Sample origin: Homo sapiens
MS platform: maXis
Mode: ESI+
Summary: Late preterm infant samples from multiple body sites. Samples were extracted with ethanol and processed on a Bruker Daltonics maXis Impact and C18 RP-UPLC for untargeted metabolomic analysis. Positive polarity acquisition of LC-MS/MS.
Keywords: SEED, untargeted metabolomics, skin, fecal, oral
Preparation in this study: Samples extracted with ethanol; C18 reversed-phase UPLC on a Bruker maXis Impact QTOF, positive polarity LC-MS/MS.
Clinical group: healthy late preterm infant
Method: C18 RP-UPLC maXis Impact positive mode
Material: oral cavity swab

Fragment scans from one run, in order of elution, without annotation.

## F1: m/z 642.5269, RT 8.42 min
mz | 133.089 | 325.203 | 337.111 | 89.062 | 177.116 | 125.002 | 326.208 | 338.114 | 169.031 | 85.105 | 625.505 | 327.207 | 642.523 | 503.306 | 639.438 | 141.168 | 211.246 | 415.255 | 503.241 | 117.094 | 640.446 | 123.120
INTENSITY | 100 | 85 | 69 | 33 | 32 | 28 | 25 | 22 | 22 | 20 | 19 | 17 | 16 | 14 | 14 | 13 | 11 | 11 | 11 | 10 | 10 | 9

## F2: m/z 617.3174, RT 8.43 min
mz | 540.014 | 617.316 | 558.026 | 477.998 | 315.104 | 476.002 | 455.998 | 269.140 | 401.295 | 393.975 | 415.982 | 561.254 | 389.174 | 259.039 | 179.070 | 413.983 | 481.259 | 457.993 | 331.957 | 351.964 | 275.030 | 615.438
INTENSITY | 100 | 96 | 38 | 35 | 28 | 21 | 19 | 18 | 17 | 15 | 14 | 13 | 12 | 11 | 11 | 10 | 8 | 8 | 8 | 7 | 7 | 7

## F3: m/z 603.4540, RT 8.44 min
mz | 603.454 | 601.321 | 315.104 | 365.140 | 259.037 | 527.245 | 545.256 | 179.072 | 447.300 | 117.094 | 389.257 | 471.186 | 175.135 | 600.375 | 133.088 | 563.378 | 233.182 | 505.342 | 499.252 | 261.114 | 125.002 | 501.269
INTENSITY | 100 | 24 | 10 | 7 | 5 | 5 | 5 | 4 | 4 | 4 | 4 | 4 | 3 | 3 | 3 | 3 | 3 | 2 | 2 | 2 | 2 | 2

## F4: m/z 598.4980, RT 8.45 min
mz | 315.102 | 133.088 | 527.249 | 117.093 | 545.254 | 179.073 | 259.037 | 499.250 | 459.277 | 89.062 | 319.122 | 505.342 | 263.001 | 447.300 | 443.194 | 365.144 | 471.189 | 175.138 | 169.031 | 177.115 | 389.259 | 115.078
INTENSITY | 100 | 82 | 50 | 43 | 43 | 42 | 39 | 39 | 36 | 34 | 34 | 34 | 32 | 32 | 30 | 28 | 27 | 27 | 26 | 25 | 24 | 23

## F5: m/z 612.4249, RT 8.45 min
mz | 612.425 | 609.380 | 608.875 | 459.284 | 117.094 | 89.062 | 609.885 | 447.304 | 610.412 | 125.000 | 186.126 | 505.351 | 157.107 | 371.241 | 313.211 | 279.066 | 71.089 | 324.098 | 133.088 | 177.116 | 99.082 | 175.139
INTENSITY | 100 | 8 | 5 | 4 | 4 | 4 | 4 | 3 | 3 | 3 | 2 | 2 | 2 | 2 | 2 | 2 | 2 | 2 | 2 | 2 | 2 | 2

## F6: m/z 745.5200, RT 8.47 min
mz | 745.520 | 310.287 | 309.288 | 731.518 | 184.076 | 133.089 | 311.293 | 743.508 | 89.061 | 742.515 | 337.110 | 732.526 | 125.002 | 177.116 | 743.433 | 591.355 | 169.033 | 163.081
INTENSITY | 100 | 3 | 2 | 2 | 1 | 1 | 1 | 1 | 1 | 1 | 1 | 1 | 1 | 1 | 1 | 1 | 1 | 1

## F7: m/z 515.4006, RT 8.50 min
mz | 515.400 | 513.365 | 495.352
INTENSITY | 100 | 13 | 2

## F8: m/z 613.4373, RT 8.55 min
mz | 613.438 | 611.416 | 611.918 | 310.288 | 89.063 | 133.088 | 459.279 | 309.285 | 124.998 | 177.114 | 169.032 | 311.290
INTENSITY | 100 | 11 | 10 | 1 | 1 | 1 | 1 | 1 | 1 | 1 | 1 | 1

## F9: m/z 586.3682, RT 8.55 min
mz | 586.366 | 445.322 | 401.292 | 367.122 | 583.409 | 323.094 | 357.267 | 125.001 | 411.146 | 577.398 | 279.061 | 489.351 | 169.030 | 455.175 | 133.089 | 339.256 | 89.063 | 499.202 | 584.404 | 533.378 | 481.264 | 583.912
INTENSITY | 100 | 11 | 11 | 11 | 10 | 8 | 7 | 6 | 6 | 6 | 6 | 6 | 5 | 5 | 4 | 4 | 4 | 4 | 4 | 4 | 4 | 3

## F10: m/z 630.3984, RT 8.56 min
mz | 630.394 | 533.376 | 323.093 | 489.350 | 621.431 | 117.093 | 627.448 | 125.003 | 367.121 | 401.294 | 445.320 | 603.419 | 411.146 | 169.030 | 325.206 | 455.175 | 85.103 | 133.091 | 515.369 | 543.219 | 175.138 | 339.259
INTENSITY | 100 | 7 | 7 | 7 | 7 | 7 | 6 | 6 | 6 | 6 | 6 | 5 | 5 | 5 | 5 | 5 | 4 | 4 | 4 | 4 | 3 | 3

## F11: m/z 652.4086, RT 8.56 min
mz | 337.110 | 652.408 | 338.114 | 309.282 | 533.371 | 489.349 | 367.121 | 621.431 | 133.090 | 649.313 | 169.029 | 603.418 | 339.115 | 577.402 | 125.001 | 587.253
INTENSITY | 100 | 48 | 17 | 5 | 3 | 3 | 3 | 3 | 3 | 3 | 3 | 2 | 2 | 2 | 2 | 2

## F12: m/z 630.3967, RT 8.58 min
mz | 630.396 | 175.137 | 117.094 | 489.347 | 621.425 | 411.149 | 125.002 | 85.103 | 323.090 | 533.374 | 577.397 | 133.088 | 367.118 | 169.030 | 445.322 | 455.173 | 401.298 | 325.205 | 89.063 | 627.460 | 543.226 | 447.299
INTENSITY | 100 | 12 | 12 | 8 | 8 | 8 | 8 | 7 | 7 | 7 | 6 | 6 | 6 | 6 | 5 | 5 | 5 | 5 | 5 | 5 | 5 | 5

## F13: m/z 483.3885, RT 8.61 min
mz | 483.388 | 481.361 | 480.564 | 481.564 | 481.274
INTENSITY | 100 | 46 | 5 | 3 | 2

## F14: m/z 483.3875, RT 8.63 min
mz | 483.389 | 481.367 | 480.556 | 125.101 | 481.571 | 89.062 | 189.113 | 107.088 | 85.104
INTENSITY | 100 | 18 | 4 | 4 | 2 | 2 | 2 | 2 | 2

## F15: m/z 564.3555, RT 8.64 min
mz | 564.354 | 323.094 | 411.143 | 367.118 | 401.289 | 543.223 | 169.027 | 85.104 | 489.346 | 455.167 | 445.317 | 499.196 | 533.374 | 309.283 | 125.004 | 559.393 | 427.310 | 357.271 | 561.890 | 561.413 | 133.086 | 325.206
INTENSITY | 100 | 14 | 12 | 10 | 9 | 8 | 8 | 8 | 7 | 7 | 7 | 7 | 7 | 6 | 6 | 5 | 5 | 5 | 5 | 5 | 4 | 4

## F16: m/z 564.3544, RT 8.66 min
mz | 564.354 | 323.092 | 445.322 | 489.349 | 367.116 | 401.294 | 411.147 | 533.379 | 499.202 | 89.061 | 559.386 | 543.226 | 169.030 | 455.169 | 177.119 | 309.287 | 133.088 | 383.280 | 561.362 | 561.397 | 279.067 | 446.324
INTENSITY | 100 | 16 | 15 | 13 | 12 | 10 | 9 | 9 | 7 | 7 | 6 | 6 | 6 | 5 | 5 | 5 | 5 | 5 | 5 | 5 | 5 | 5

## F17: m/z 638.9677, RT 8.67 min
mz | 325.204 | 337.111 | 117.094 | 175.137 | 635.437 | 157.125 | 637.408 | 447.301 | 389.256 | 233.177 | 326.207 | 186.131 | 563.383 | 636.436 | 505.341 | 338.112 | 621.425 | 89.062 | 139.114 | 133.085 | 303.144 | 325.167
INTENSITY | 100 | 82 | 44 | 42 | 41 | 31 | 29 | 25 | 21 | 20 | 19 | 19 | 18 | 17 | 16 | 15 | 15 | 12 | 11 | 11 | 11 | 11

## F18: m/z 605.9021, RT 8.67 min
mz | 365.141 | 577.404 | 125.002 | 133.088 | 533.371 | 445.324 | 543.227 | 367.116 | 411.144 | 499.199 | 489.348 | 455.178 | 169.029 | 89.063 | 603.425 | 366.146 | 323.091 | 401.297 | 604.340 | 85.104 | 261.116 | 587.264
INTENSITY | 100 | 87 | 58 | 54 | 47 | 46 | 46 | 45 | 45 | 41 | 39 | 37 | 34 | 34 | 33 | 30 | 29 | 28 | 27 | 25 | 24 | 24

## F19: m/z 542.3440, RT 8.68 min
mz | 542.339 | 323.090 | 401.292 | 251.061 | 445.322 | 367.116 | 489.345 | 125.002 | 411.143 | 533.375 | 539.876 | 357.267 | 539.376 | 455.176 | 499.198 | 427.312 | 279.062 | 471.343 | 169.030 | 515.369 | 89.062 | 534.378
INTENSITY | 100 | 23 | 18 | 16 | 16 | 16 | 14 | 14 | 13 | 13 | 12 | 11 | 11 | 10 | 8 | 8 | 8 | 7 | 7 | 7 | 7 | 7

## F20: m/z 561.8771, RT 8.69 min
mz | 323.091 | 125.003 | 367.118 | 489.348 | 533.373 | 445.325 | 411.146 | 169.028 | 401.294 | 133.090 | 85.104 | 543.233 | 499.201 | 559.385 | 455.170 | 89.063 | 559.314 | 213.055 | 515.360 | 357.267 | 559.424 | 151.015
INTENSITY | 100 | 90 | 90 | 80 | 78 | 68 | 66 | 65 | 63 | 63 | 60 | 59 | 58 | 56 | 55 | 54 | 47 | 45 | 43 | 40 | 38 | 37

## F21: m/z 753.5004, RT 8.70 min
mz | 753.500 | 445.319 | 367.120 | 751.458 | 401.295 | 751.955 | 489.350 | 507.275 | 751.532 | 750.554 | 323.090 | 446.322 | 383.283 | 411.145 | 339.259 | 551.297 | 368.122 | 402.295 | 750.465 | 421.354 | 295.229 | 665.467
INTENSITY | 100 | 13 | 9 | 7 | 6 | 4 | 4 | 4 | 4 | 3 | 3 | 3 | 2 | 2 | 2 | 1 | 1 | 1 | 1 | 1 | 1 | 1

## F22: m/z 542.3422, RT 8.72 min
mz | 542.339 | 533.375 | 401.295 | 445.319 | 125.002 | 367.115 | 455.173 | 169.028 | 411.151 | 515.362 | 539.379 | 489.353 | 499.206 | 323.091 | 357.266 | 471.340 | 534.376 | 427.304 | 539.869 | 133.087 | 540.425 | 393.208
INTENSITY | 100 | 20 | 18 | 18 | 17 | 14 | 13 | 12 | 11 | 10 | 10 | 9 | 9 | 8 | 8 | 7 | 7 | 6 | 5 | 5 | 5 | 5

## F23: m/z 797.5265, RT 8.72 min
mz | 797.526 | 367.119 | 184.077 | 445.320 | 489.349 | 323.090 | 411.147 | 401.297 | 507.275 | 795.552 | 795.488 | 795.597 | 133.089 | 551.304 | 446.320 | 490.347 | 777.543 | 491.357 | 427.309 | 337.107 | 85.102 | 383.285
INTENSITY | 100 | 6 | 5 | 5 | 5 | 3 | 3 | 2 | 2 | 2 | 2 | 2 | 2 | 1 | 1 | 1 | 1 | 1 | 1 | 1 | 1 | 1

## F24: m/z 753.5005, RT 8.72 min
mz | 753.499 | 445.321 | 323.093 | 401.294 | 751.454 | 367.118 | 751.533 | 446.320 | 751.954 | 383.283 | 489.345 | 507.275 | 368.126 | 339.252 | 733.531 | 384.289 | 411.151 | 133.091 | 402.296 | 750.554 | 89.060 | 427.307
INTENSITY | 100 | 11 | 6 | 5 | 5 | 4 | 4 | 3 | 2 | 2 | 2 | 2 | 2 | 1 | 1 | 1 | 1 | 1 | 1 | 1 | 1 | 1

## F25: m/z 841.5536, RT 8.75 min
mz | 841.554 | 489.347 | 445.318 | 367.117 | 323.088 | 411.144 | 490.355 | 551.300 | 533.374 | 839.572 | 427.311 | 821.578 | 463.247 | 401.294 | 133.088 | 839.528 | 595.331 | 507.285 | 383.279 | 525.292 | 455.174 | 820.577
INTENSITY | 100 | 6 | 4 | 3 | 3 | 2 | 2 | 1 | 1 | 1 | 1 | 1 | 1 | 1 | 1 | 1 | 1 | 1 | 1 | 1 | 1 | 1

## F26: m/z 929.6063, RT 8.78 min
mz | 929.607 | 367.118 | 489.348 | 533.374 | 411.146 | 908.634 | 445.321 | 595.335 | 909.624 | 551.305 | 577.398 | 323.090 | 490.351 | 455.171 | 534.383 | 427.309 | 133.091 | 401.293 | 507.275 | 503.300 | 863.522 | 471.328
INTENSITY | 100 | 2 | 2 | 2 | 2 | 2 | 2 | 2 | 1 | 1 | 1 | 1 | 1 | 1 | 1 | 1 | 1 | 1 | 1 | 1 | 1 | 1

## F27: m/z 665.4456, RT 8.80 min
mz | 665.448 | 663.398 | 357.267 | 401.292 | 323.091 | 365.146 | 663.900 | 663.471 | 325.203 | 175.136 | 117.094 | 279.064 | 115.079 | 402.297 | 525.292 | 445.318 | 389.255 | 419.225 | 366.143 | 233.183 | 481.264 | 437.235
INTENSITY | 100 | 14 | 12 | 11 | 8 | 8 | 7 | 7 | 6 | 6 | 5 | 3 | 3 | 3 | 3 | 3 | 3 | 2 | 2 | 2 | 2 | 2

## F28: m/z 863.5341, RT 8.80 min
mz | 863.536 | 177.116 | 141.168 | 169.028 | 133.088 | 89.062 | 459.276 | 273.250 | 125.002 | 229.219 | 185.193 | 861.601 | 861.529 | 723.436 | 85.102 | 345.138 | 142.170 | 134.096 | 503.308 | 83.088 | 415.254 | 257.079
INTENSITY | 100 | 2 | 2 | 2 | 2 | 1 | 1 | 1 | 1 | 1 | 1 | 1 | 1 | 1 | 1 | 1 | 1 | 1 | 1 | 1 | 1 | 1

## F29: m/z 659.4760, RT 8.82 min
mz | 117.093 | 175.135 | 447.297 | 389.257 | 505.342 | 621.429 | 233.180 | 563.385 | 643.463 | 331.213 | 371.244 | 115.077 | 133.089 | 657.494 | 186.127 | 313.204 | 99.083 | 448.306 | 657.452 | 659.472 | 157.109 | 506.355
INTENSITY | 100 | 69 | 50 | 46 | 43 | 35 | 33 | 31 | 26 | 25 | 21 | 21 | 20 | 20 | 20 | 19 | 17 | 15 | 15 | 15 | 14 | 12

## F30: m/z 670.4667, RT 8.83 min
mz | 670.467 | 667.456 | 117.093 | 667.528 | 389.259 | 447.299 | 365.144 | 325.205 | 505.338 | 621.430 | 563.385 | 175.138 | 668.524 | 313.204 | 233.178 | 115.079 | 622.430 | 331.210 | 668.453 | 407.210 | 157.107 | 366.150
INTENSITY | 100 | 5 | 3 | 3 | 3 | 3 | 3 | 3 | 2 | 2 | 2 | 2 | 2 | 2 | 1 | 1 | 1 | 1 | 1 | 1 | 1 | 1

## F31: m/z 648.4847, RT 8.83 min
mz | 337.110 | 338.113 | 117.093 | 175.136 | 108.089 | 87.045 | 645.495 | 157.125 | 115.078 | 278.996 | 99.083 | 233.181 | 137.110 | 645.410
INTENSITY | 100 | 14 | 13 | 10 | 6 | 6 | 6 | 6 | 4 | 4 | 3 | 3 | 2 | 2

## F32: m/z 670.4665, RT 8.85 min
mz | 670.467 | 117.093 | 407.212 | 505.342 | 175.136 | 389.257 | 667.515 | 621.429 | 667.452 | 563.384 | 365.142 | 447.296 | 157.107 | 233.180 | 331.217 | 325.202 | 313.204 | 668.463 | 371.246 | 408.215 | 622.431 | 448.300
INTENSITY | 100 | 5 | 4 | 4 | 3 | 3 | 3 | 3 | 3 | 2 | 2 | 2 | 2 | 2 | 2 | 2 | 2 | 1 | 1 | 1 | 1 | 1

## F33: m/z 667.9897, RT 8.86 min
mz | 665.447 | 666.449 | 357.267 | 117.094 | 401.294 | 389.258 | 175.135 | 365.142 | 323.092 | 325.202 | 447.303 | 563.385 | 505.345 | 233.178 | 621.432 | 279.064 | 313.203 | 437.239 | 295.230 | 157.124 | 313.238 | 115.078
INTENSITY | 100 | 38 | 20 | 14 | 12 | 11 | 9 | 9 | 8 | 8 | 8 | 8 | 7 | 6 | 6 | 6 | 5 | 5 | 5 | 5 | 5 | 4

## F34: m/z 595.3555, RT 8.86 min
mz | 595.356 | 593.336 | 537.272 | 592.419 | 539.289 | 125.002 | 337.112 | 149.060 | 437.237 | 593.233 | 133.089 | 279.065 | 169.026 | 538.285 | 89.063 | 465.212 | 139.115 | 401.279 | 85.105
INTENSITY | 100 | 72 | 27 | 13 | 11 | 9 | 8 | 8 | 7 | 7 | 7 | 7 | 6 | 6 | 6 | 6 | 5 | 5 | 5

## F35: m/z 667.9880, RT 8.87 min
mz | 665.446 | 666.450 | 357.266 | 117.094 | 365.141 | 175.136 | 401.293 | 389.258 | 325.204 | 563.385 | 505.345 | 186.128 | 447.304 | 233.182 | 323.092 | 279.065 | 313.202 | 621.427 | 358.269 | 339.253 | 393.209 | 313.239
INTENSITY | 100 | 45 | 26 | 14 | 13 | 12 | 11 | 10 | 9 | 8 | 8 | 7 | 6 | 6 | 6 | 6 | 5 | 5 | 4 | 4 | 4 | 4

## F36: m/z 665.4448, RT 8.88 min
mz | 665.446 | 357.267 | 663.398 | 401.296 | 117.093 | 365.143 | 663.474 | 663.900 | 505.343 | 279.064 | 323.095 | 447.299 | 325.205 | 389.257 | 175.137 | 437.239 | 621.422 | 563.387 | 358.267 | 233.178 | 157.110 | 313.239
INTENSITY | 100 | 14 | 10 | 9 | 8 | 7 | 7 | 6 | 6 | 6 | 5 | 5 | 5 | 5 | 4 | 4 | 4 | 4 | 3 | 3 | 3 | 3

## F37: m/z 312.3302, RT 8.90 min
mz | 312.331 | 149.062 | 88.078 | 105.037 | 71.051 | 310.318
INTENSITY | 100 | 50 | 21 | 20 | 2 | 2

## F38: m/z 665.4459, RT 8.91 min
mz | 665.445 | 357.265 | 365.141 | 663.473 | 663.397 | 313.238 | 279.064 | 325.202 | 401.294 | 437.234 | 115.076 | 117.093 | 175.137 | 663.898 | 323.087 | 295.228 | 445.314 | 447.297 | 358.272 | 419.221 | 393.205 | 563.385
INTENSITY | 100 | 18 | 10 | 8 | 7 | 6 | 5 | 5 | 4 | 4 | 4 | 3 | 3 | 3 | 3 | 3 | 3 | 3 | 3 | 2 | 2 | 2

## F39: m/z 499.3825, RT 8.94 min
mz | 499.383 | 459.330 | 460.331 | 497.371 | 261.112
INTENSITY | 100 | 40 | 11 | 9 | 3

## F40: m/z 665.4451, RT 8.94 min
mz | 665.446 | 357.267 | 365.143 | 663.469 | 663.395 | 115.077 | 313.237 | 663.903 | 401.292 | 393.203 | 323.091 | 358.270 | 437.234 | 325.201 | 279.064 | 295.227 | 133.087 | 197.013 | 117.093 | 445.323 | 387.242 | 185.121
INTENSITY | 100 | 14 | 9 | 8 | 6 | 6 | 6 | 5 | 5 | 4 | 4 | 3 | 3 | 3 | 3 | 2 | 2 | 2 | 2 | 2 | 2 | 2

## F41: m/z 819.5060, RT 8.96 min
mz | 819.507 | 141.166 | 133.087 | 309.283 | 184.079 | 503.300 | 817.590 | 459.281 | 229.222 | 337.107 | 177.113 | 365.138 | 505.353 | 215.129 | 275.095 | 415.248 | 816.552 | 273.245 | 85.104 | 125.004 | 86.106 | 169.031
INTENSITY | 100 | 2 | 2 | 2 | 1 | 1 | 1 | 1 | 1 | 1 | 1 | 1 | 1 | 1 | 1 | 1 | 1 | 1 | 1 | 1 | 1 | 1

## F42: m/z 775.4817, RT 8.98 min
mz | 775.480 | 184.075 | 773.551 | 141.168 | 177.116 | 169.027 | 89.062 | 85.104 | 215.130 | 337.115 | 773.387 | 772.555 | 229.220 | 319.121 | 459.329 | 773.478 | 125.001 | 365.142 | 771.971 | 415.255 | 99.124 | 635.386
INTENSITY | 100 | 2 | 2 | 2 | 2 | 1 | 1 | 1 | 1 | 1 | 1 | 1 | 1 | 1 | 1 | 1 | 1 | 1 | 1 | 1 | 1 | 1

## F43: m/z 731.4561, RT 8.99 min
mz | 731.455 | 184.076 | 141.167 | 89.062 | 133.086 | 729.433 | 231.068 | 729.506 | 415.250 | 169.030 | 134.090 | 99.124 | 125.000 | 699.994 | 337.105 | 728.440 | 728.572 | 503.303 | 729.940 | 177.118 | 699.495
INTENSITY | 100 | 6 | 3 | 2 | 2 | 2 | 2 | 2 | 2 | 2 | 1 | 1 | 1 | 1 | 1 | 1 | 1 | 1 | 1 | 1 | 1

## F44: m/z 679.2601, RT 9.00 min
mz | 365.141 | 337.109 | 366.144 | 338.113 | 117.093 | 175.135 | 367.146 | 87.045 | 108.088 | 99.081 | 157.125 | 365.054 | 677.462
INTENSITY | 100 | 49 | 21 | 9 | 7 | 5 | 3 | 3 | 3 | 3 | 2 | 2 | 2

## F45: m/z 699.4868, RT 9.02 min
mz | 699.486 | 117.093 | 175.135 | 389.258 | 679.469 | 447.297 | 563.385 | 505.337 | 233.177 | 621.428 | 157.107 | 186.126 | 184.076 | 696.435 | 331.211 | 255.160 | 622.431 | 313.203 | 371.244 | 506.351 | 448.303 | 680.472
INTENSITY | 100 | 5 | 5 | 3 | 3 | 3 | 3 | 2 | 2 | 2 | 2 | 2 | 2 | 1 | 1 | 1 | 1 | 1 | 1 | 1 | 1 | 1

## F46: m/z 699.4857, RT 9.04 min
mz | 699.487 | 447.300 | 117.093 | 505.342 | 175.136 | 389.258 | 621.428 | 563.384 | 679.468 | 186.128 | 157.106 | 331.214 | 184.076 | 313.205 | 506.346 | 157.126 | 233.179 | 564.391 | 115.079 | 696.439 | 448.306 | 622.427
INTENSITY | 100 | 5 | 4 | 4 | 3 | 3 | 3 | 3 | 2 | 2 | 2 | 2 | 2 | 1 | 1 | 1 | 1 | 1 | 1 | 1 | 1 | 1

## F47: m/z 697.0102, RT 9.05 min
mz | 117.093 | 175.136 | 447.298 | 389.255 | 505.342 | 563.386 | 621.427 | 186.127 | 157.125 | 157.106 | 233.179 | 331.216 | 679.470 | 313.201 | 693.458 | 215.147 | 448.302 | 115.078 | 564.386 | 622.428 | 99.082 | 176.140
INTENSITY | 100 | 75 | 74 | 69 | 59 | 52 | 48 | 43 | 41 | 37 | 34 | 32 | 31 | 26 | 24 | 24 | 23 | 20 | 20 | 19 | 19 | 17

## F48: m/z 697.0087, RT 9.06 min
mz | 117.093 | 175.136 | 389.255 | 447.298 | 505.337 | 563.384 | 233.179 | 313.203 | 186.127 | 621.427 | 679.467 | 157.106 | 331.212 | 115.077 | 694.466 | 695.469 | 157.125 | 506.347 | 693.467 | 108.087 | 448.302 | 87.047
INTENSITY | 100 | 59 | 56 | 55 | 53 | 47 | 40 | 31 | 31 | 31 | 28 | 28 | 25 | 25 | 19 | 19 | 17 | 17 | 15 | 14 | 13 | 13

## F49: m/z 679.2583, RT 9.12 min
mz | 365.141 | 337.108 | 366.145 | 338.113 | 677.459 | 115.077 | 117.094 | 367.146 | 108.088 | 677.385
INTENSITY | 100 | 46 | 20 | 7 | 6 | 5 | 4 | 3 | 3 | 2

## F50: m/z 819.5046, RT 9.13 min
mz | 819.507 | 184.078 | 141.166 | 817.576 | 337.110 | 125.001 | 817.494 | 816.022 | 169.028 | 816.508 | 85.104 | 185.191 | 507.373 | 133.089
INTENSITY | 100 | 3 | 2 | 2 | 1 | 1 | 1 | 1 | 1 | 1 | 1 | 1 | 1 | 1

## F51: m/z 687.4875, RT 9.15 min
mz | 115.078 | 684.463 | 684.964 | 117.092 | 685.325 | 685.836 | 387.238 | 685.466 | 445.284 | 503.325 | 99.083 | 175.135 | 311.184 | 388.246 | 447.298 | 329.198 | 233.179 | 505.337 | 185.117 | 563.378 | 116.080 | 133.087
INTENSITY | 100 | 68 | 45 | 36 | 33 | 32 | 32 | 30 | 22 | 20 | 19 | 19 | 16 | 16 | 14 | 13 | 12 | 12 | 11 | 10 | 10 | 10

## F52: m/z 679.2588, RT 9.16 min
mz | 365.141 | 337.109 | 366.144 | 338.112 | 677.460 | 367.147 | 243.103
INTENSITY | 100 | 45 | 20 | 8 | 4 | 4 | 2

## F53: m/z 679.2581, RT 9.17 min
mz | 365.141 | 337.110 | 366.143 | 338.114 | 367.144 | 677.455 | 117.094 | 115.078
INTENSITY | 100 | 54 | 23 | 10 | 5 | 4 | 2 | 2

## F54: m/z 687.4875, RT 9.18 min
mz | 684.462 | 684.964 | 685.466 | 115.078 | 685.326 | 685.825 | 685.969 | 117.091 | 445.280 | 133.087 | 175.134 | 169.029 | 157.124 | 387.240 | 661.457 | 679.466 | 116.082 | 311.187 | 503.320 | 685.258 | 329.198 | 621.410
INTENSITY | 100 | 70 | 41 | 26 | 25 | 23 | 12 | 9 | 9 | 9 | 8 | 6 | 6 | 6 | 5 | 5 | 5 | 5 | 4 | 4 | 4 | 4

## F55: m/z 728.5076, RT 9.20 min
mz | 728.508 | 725.842 | 725.503 | 726.176 | 724.978 | 726.506 | 117.093 | 726.847 | 447.299 | 725.975 | 175.135 | 389.259 | 621.426 | 505.340 | 186.127 | 563.390 | 184.075 | 115.078 | 233.182 | 725.415 | 679.474 | 331.214
INTENSITY | 100 | 22 | 21 | 16 | 15 | 9 | 6 | 5 | 5 | 4 | 4 | 3 | 3 | 3 | 3 | 2 | 2 | 2 | 2 | 2 | 2 | 2

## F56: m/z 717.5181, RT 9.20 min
mz | 117.094 | 447.300 | 175.136 | 505.340 | 389.256 | 563.384 | 621.426 | 438.294 | 679.467 | 233.178 | 115.077 | 157.124 | 99.084 | 186.128 | 409.272 | 467.319 | 157.106 | 313.204 | 680.471 | 331.212 | 506.343 | 215.146
INTENSITY | 100 | 80 | 78 | 60 | 53 | 42 | 42 | 40 | 39 | 35 | 32 | 29 | 28 | 27 | 25 | 24 | 23 | 23 | 23 | 21 | 20 | 18

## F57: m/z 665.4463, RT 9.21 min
mz | 665.444 | 663.468 | 365.140 | 357.265 | 325.202 | 663.398 | 279.064 | 313.236 | 358.271 | 375.199 | 401.294 | 437.236 | 393.209 | 117.093 | 175.139 | 662.455 | 87.047 | 663.814 | 662.960 | 323.084 | 419.225 | 663.568
INTENSITY | 100 | 15 | 13 | 11 | 9 | 8 | 5 | 5 | 4 | 4 | 4 | 3 | 3 | 3 | 3 | 3 | 3 | 3 | 3 | 3 | 2 | 2

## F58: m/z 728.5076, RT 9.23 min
mz | 728.507 | 725.842 | 725.505 | 726.177 | 726.508 | 505.342 | 447.297 | 389.255 | 175.137 | 563.383 | 117.093 | 724.978 | 679.468 | 233.177 | 186.126 | 621.426 | 157.105 | 313.205 | 564.385 | 726.844 | 215.148 | 331.213
INTENSITY | 100 | 13 | 11 | 8 | 5 | 5 | 4 | 4 | 4 | 4 | 3 | 3 | 3 | 2 | 2 | 2 | 2 | 2 | 2 | 2 | 1 | 1

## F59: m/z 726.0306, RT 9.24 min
mz | 117.092 | 175.136 | 447.295 | 724.479 | 505.340 | 186.126 | 389.256 | 563.384 | 621.428 | 723.484 | 679.465 | 157.106 | 233.177 | 723.401 | 313.202 | 157.123 | 448.306 | 115.078 | 331.215 | 622.427 | 506.343 | 409.275
INTENSITY | 100 | 98 | 94 | 84 | 77 | 70 | 69 | 65 | 57 | 57 | 57 | 57 | 48 | 46 | 33 | 29 | 28 | 28 | 24 | 21 | 21 | 20

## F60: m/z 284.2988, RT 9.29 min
mz | 284.299 | 266.288 | 84.083 | 228.898 | 251.916 | 192.877 | 116.974 | 233.899 | 133.976 | 69.072 | 230.891 | 201.044 | 115.965 | 97.100 | 186.992 | 210.886 | 214.989
INTENSITY | 100 | 13 | 10 | 7 | 6 | 6 | 6 | 5 | 5 | 5 | 5 | 4 | 4 | 4 | 3 | 3 | 3

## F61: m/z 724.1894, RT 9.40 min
mz | 117.093 | 447.298 | 679.468 | 409.274 | 467.314 | 496.337 | 505.340 | 438.297 | 389.253 | 621.425 | 175.136 | 186.126 | 380.249 | 563.383 | 525.360 | 409.775 | 313.200 | 467.819 | 233.179 | 667.329 | 622.427 | 157.124
INTENSITY | 100 | 98 | 88 | 88 | 81 | 81 | 79 | 79 | 72 | 65 | 58 | 57 | 56 | 53 | 50 | 45 | 40 | 39 | 37 | 37 | 36 | 35

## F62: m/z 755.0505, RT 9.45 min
mz | 447.297 | 117.093 | 505.341 | 753.496 | 389.255 | 175.136 | 563.381 | 186.127 | 621.423 | 233.178 | 157.105 | 679.467 | 737.509 | 157.125 | 184.075 | 313.202 | 331.213 | 115.077 | 680.469 | 448.300 | 215.149 | 564.385
INTENSITY | 100 | 97 | 97 | 79 | 74 | 72 | 64 | 62 | 60 | 54 | 50 | 47 | 38 | 36 | 33 | 30 | 29 | 26 | 24 | 23 | 21 | 20

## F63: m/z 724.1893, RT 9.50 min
mz | 505.340 | 467.314 | 438.292 | 447.299 | 621.425 | 117.093 | 679.463 | 409.271 | 496.335 | 175.136 | 389.256 | 563.382 | 380.251 | 525.361 | 186.126 | 721.490 | 496.837 | 720.999 | 438.795 | 157.124 | 313.201 | 233.176
INTENSITY | 100 | 96 | 93 | 88 | 81 | 77 | 77 | 70 | 70 | 65 | 65 | 63 | 63 | 61 | 55 | 52 | 47 | 45 | 43 | 43 | 42 | 42
